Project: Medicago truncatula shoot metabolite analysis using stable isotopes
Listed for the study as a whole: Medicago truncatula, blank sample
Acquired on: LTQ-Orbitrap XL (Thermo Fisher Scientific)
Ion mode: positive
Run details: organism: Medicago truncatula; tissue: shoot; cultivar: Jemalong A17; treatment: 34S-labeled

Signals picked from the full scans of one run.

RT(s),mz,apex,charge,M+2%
1234,379.160,1.8e6,1,-
1234,323.097,1.5e6,1,-
1234,419.152,1.2e6,1,-
1243,345.144,1.2e6,1,-
1243,340.160,1.1e6,1,2
1243,363.155,1.0e6,1,-
1249,681.276,7.2e6,1,8
1251,514.218,1.6e6,1,4
1255,445.134,7.8e5,1,-
1258,192.050,1.9e6,1,-
1258,248.113,9.2e5,1,-
1262,473.202,2.1e6,1,2
1266,403.208,8.2e5,1,-
1268,385.186,1.6e6,1,-
1268,332.153,1.5e6,1,-
1271,492.244,2.0e7,1,3
1271,209.154,1.4e7,1,1
1271,497.200,7.7e6,1,3
1271,966.454,5.8e6,1,15
1271,475.218,3.8e6,1,3
1271,257.086,2.8e6,2,-
1271,971.410,2.6e6,1,12
1271,494.191,1.6e6,2,-
1271,457.207,1.6e6,1,2
1271,731.296,7.7e5,2,-
1271,520.276,7.6e5,1,-
1278,352.160,9.0e5,1,-
1284,393.176,5.0e6,1,1
1284,415.158,1.6e6,1,-
1284,249.060,1.1e6,1,-
1284,375.165,1.1e6,1,-
1284,410.202,8.6e5,1,-
1292,360.129,1.9e6,1,-
1292,473.202,1.4e6,1,-
1292,365.084,7.1e5,1,-
1294,624.286,1.3e6,1,5
1296,681.277,8.2e5,1,-
1298,252.087,5.5e6,1,1
1298,526.219,2.0e6,1,4
1300,514.219,1.4e6,1,4
1300,221.117,1.3e6,1,-
1300,418.207,1.2e6,1,-
1300,665.282,1.1e6,1,8
1300,383.170,1.1e6,1,-
1302,347.168,1.1e6,1,-
1306,321.144,3.0e6,1,-
1306,333.167,1.4e6,1,-
1308,295.092,1.8e6,1,-
1311,431.097,1.9e6,1,-
1313,683.292,7.9e5,1,8
1320,616.281,1.3e6,1,-
1320,492.244,8.7e5,1,-
1324,503.249,5.9e6,1,3
1324,525.231,1.1e6,1,-
1326,433.168,9.6e5,1,-
1328,431.097,1.6e6,1,-
1334,395.191,4.8e6,1,1
1334,412.218,1.5e6,1,1
1334,417.173,1.4e6,1,-
1334,377.181,1.2e6,1,-
1336,321.144,2.0e6,1,-
1336,374.145,1.1e6,1,-
1340,623.124,3.2e6,1,6
1351,505.264,3.9e6,1,4
1351,527.246,7.8e5,1,-
1360,183.185,8.1e5,-,-
1362,252.087,2.0e6,1,-
1364,183.186,5.4e6,1,-
1372,542.213,2.8e6,1,4
1374,393.176,4.9e6,1,1
1374,410.202,4.3e6,1,1
1374,415.157,2.8e6,1,1
1375,360.184,6.8e5,1,-
1377,469.264,5.6e6,1,2
1377,413.202,2.8e6,1,2
1377,486.291,2.0e6,1,2
1377,491.246,1.3e6,1,-
1377,251.149,1.1e6,1,-
1377,161.154,7.7e5,1,-
1377,254.109,7.5e5,2,-
1386,345.144,7.1e5,1,-
1389,393.176,6.0e6,1,2
1389,410.202,4.0e6,1,-
1389,415.157,2.4e6,1,2
1389,526.218,9.0e5,1,4
1389,216.065,7.1e5,2,-
1391,471.186,1.7e6,-,-
1393,649.287,1.0e6,1,8
1399,783.177,2.1e6,1,11
1403,371.206,1.7e6,1,-
1403,415.160,9.3e5,1,-
1403,209.154,6.8e5,1,-
1405,436.218,9.8e5,1,-
1405,667.297,9.7e5,1,7
1405,361.139,7.6e5,1,-
1407,305.150,2.2e6,1,-
1409,627.312,1.0e6,2,-
1411,365.171,9.6e5,1,-
1413,695.292,4.9e6,1,9
1417,415.160,9.4e5,1,-
1417,450.197,7.7e5,1,-
1419,185.539,7.8e5,2,-
1421,323.206,1.1e6,1,-
1423,291.097,1.5e7,1,1
1423,313.080,1.4e6,1,-
1423,562.192,8.8e5,1,5
1425,975.204,2.8e6,1,15
1427,945.193,1.7e6,1,14
1427,490.228,9.1e5,1,-
1445,476.249,2.0e6,1,2
1445,481.204,7.3e5,1,-
1447,388.160,2.2e6,1,-
1447,393.116,7.4e5,1,-
1449,335.160,7.0e5,1,-
1451,665.282,1.6e6,1,7
1453,289.164,1.8e6,1,-
1453,311.146,8.9e5,1,-
1453,306.191,7.9e5,1,-
1462,555.265,9.3e5,1,-
1462,793.314,8.8e5,2,-
1462,647.271,7.1e5,1,-
1468,526.218,1.0e7,1,4
1468,1253.579,1.7e6,1,22
1468,447.092,1.0e6,1,-
1472,1385.620,3.1e6,1,28
1472,712.288,2.5e6,2,-
1472,1402.648,8.0e5,1,32
1483,572.291,5.7e6,1,5
1483,555.265,4.5e6,1,4
1483,409.207,2.6e6,1,-
1483,353.144,2.4e6,1,-
1483,499.202,1.9e6,1,-
1483,577.247,1.8e6,1,-
1483,297.109,1.2e6,2,-
1483,335.134,8.9e5,1,-
1483,476.249,8.1e5,1,-
1483,563.140,6.9e5,1,-
1487,1121.574,1.2e6,1,19
1490,719.278,9.7e5,2,-
1491,457.207,1.6e7,1,3
1491,479.189,2.4e6,1,-
1491,439.196,1.1e6,1,-
1491,248.080,9.8e5,2,-
1491,474.233,8.4e5,1,-
1491,1399.601,7.3e5,1,33
1495,1253.579,3.6e6,1,24
1495,646.267,1.0e6,2,-
1502,1385.621,2.2e6,1,29
1502,1121.536,2.1e6,1,20
1502,712.288,1.9e6,2,-
1505,829.182,2.5e6,1,11
1507,1135.516,1.7e6,1,20
1509,653.257,1.3e6,2,-
1509,1267.559,1.2e6,1,24
1509,1284.585,8.1e5,1,25
1513,458.210,1.8e6,1,-
1513,479.189,1.4e6,1,2
1513,266.102,1.1e6,1,-
1513,474.233,8.2e5,1,-
1513,439.196,7.5e5,1,-
1515,1121.537,1.5e6,1,22
1518,1253.578,5.6e6,1,27
1518,459.222,3.6e6,1,3
1518,646.267,2.1e6,2,-
1518,1270.606,1.1e6,1,24
1518,1237.549,7.1e5,1,27
1518,1105.506,6.8e5,1,16
1522,799.171,1.3e7,1,12
1522,769.161,3.7e6,1,11
1522,1135.517,1.4e6,1,20
1528,1091.527,1.6e6,1,22
1530,1223.569,1.8e6,1,28
1530,631.262,8.4e5,2,-
1530,603.213,8.1e5,1,-
1530,1240.596,7.7e5,1,25
1532,1121.537,2.6e6,-,-
1532,392.192,1.8e6,1,-
1532,375.165,1.4e6,1,-
1532,631.296,1.4e6,2,-
1532,1138.564,1.2e6,1,21
1532,1261.585,1.0e6,1,27
1532,397.147,9.5e5,1,-
1532,580.246,8.4e5,2,-
1537,417.129,9.8e5,1,-
1539,1122.535,2.3e6,1,19
1539,973.464,2.1e6,1,15
1539,1105.507,1.8e6,1,18
1539,841.422,1.3e6,1,13
1539,695.364,1.3e6,1,-
1539,572.230,1.2e6,2,-
1542,409.207,2.3e7,1,2
1542,353.144,1.8e7,1,2
1542,426.233,1.6e7,1,2
1542,431.189,7.2e6,1,2
1542,335.134,5.8e6,1,2
1542,834.433,2.3e6,1,10
1542,224.081,2.1e6,2,-
1542,454.265,1.3e6,1,-
1542,839.389,1.2e6,1,9
1542,428.180,8.9e5,2,-
